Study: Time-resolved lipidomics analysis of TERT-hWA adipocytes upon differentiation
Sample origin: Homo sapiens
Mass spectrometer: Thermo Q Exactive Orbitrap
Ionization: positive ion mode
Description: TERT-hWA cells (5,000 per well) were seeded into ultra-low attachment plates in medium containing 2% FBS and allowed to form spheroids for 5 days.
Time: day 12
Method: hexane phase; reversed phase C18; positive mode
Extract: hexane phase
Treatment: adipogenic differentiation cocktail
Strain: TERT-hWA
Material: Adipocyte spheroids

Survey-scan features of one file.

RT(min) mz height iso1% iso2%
31.87 295.1157 5.4e4 - -
31.87 777.8134 5.2e4 - -
31.87 507.8600 4.7e4 - -
31.87 386.9192 4.7e4 - -
31.87 303.9853 4.5e4 - -
31.87 551.5147 4.3e4 - -
31.92 410.8568 2.8e5 - -
31.92 481.2849 9.9e4 - -
31.92 602.8508 9.8e4 - -
31.92 439.8724 6.5e4 - -
31.92 319.2846 5.7e4 - -
31.92 568.3255 5.3e4 - -
31.92 701.2558 4.9e4 - -
31.92 290.1603 4.6e4 - -
31.92 379.2532 4.5e4 - -
31.92 762.8215 3.8e4 - -
31.96 302.1448 3.7e5 - -
31.96 548.8292 1.2e5 - -
31.96 384.2082 9.4e4 - -
31.96 371.8850 6.6e4 - -
31.96 478.9275 6.2e4 - -
31.96 317.1363 4.9e4 - -
32.01 554.4634 3.0e5 - -
32.01 437.8758 1.8e5 - -
32.01 682.8072 1.1e5 - -
32.01 285.1313 1.0e5 - -
32.01 391.1077 8.3e4 - -
32.01 385.1544 7.1e4 - -
32.01 752.7920 5.5e4 - -
32.01 260.1496 5.4e4 - -
32.01 485.3598 5.2e4 - -
32.01 284.2224 5.1e4 - -
32.01 583.3785 4.5e4 - -
32.05 534.8634 1.3e5 - -
32.05 573.8507 1.1e5 - -
32.05 400.8280 9.3e4 - -
32.05 420.9688 8.4e4 - -
32.05 385.2354 7.3e4 - -
32.05 327.1786 6.1e4 - -
32.05 476.4193 5.8e4 - -
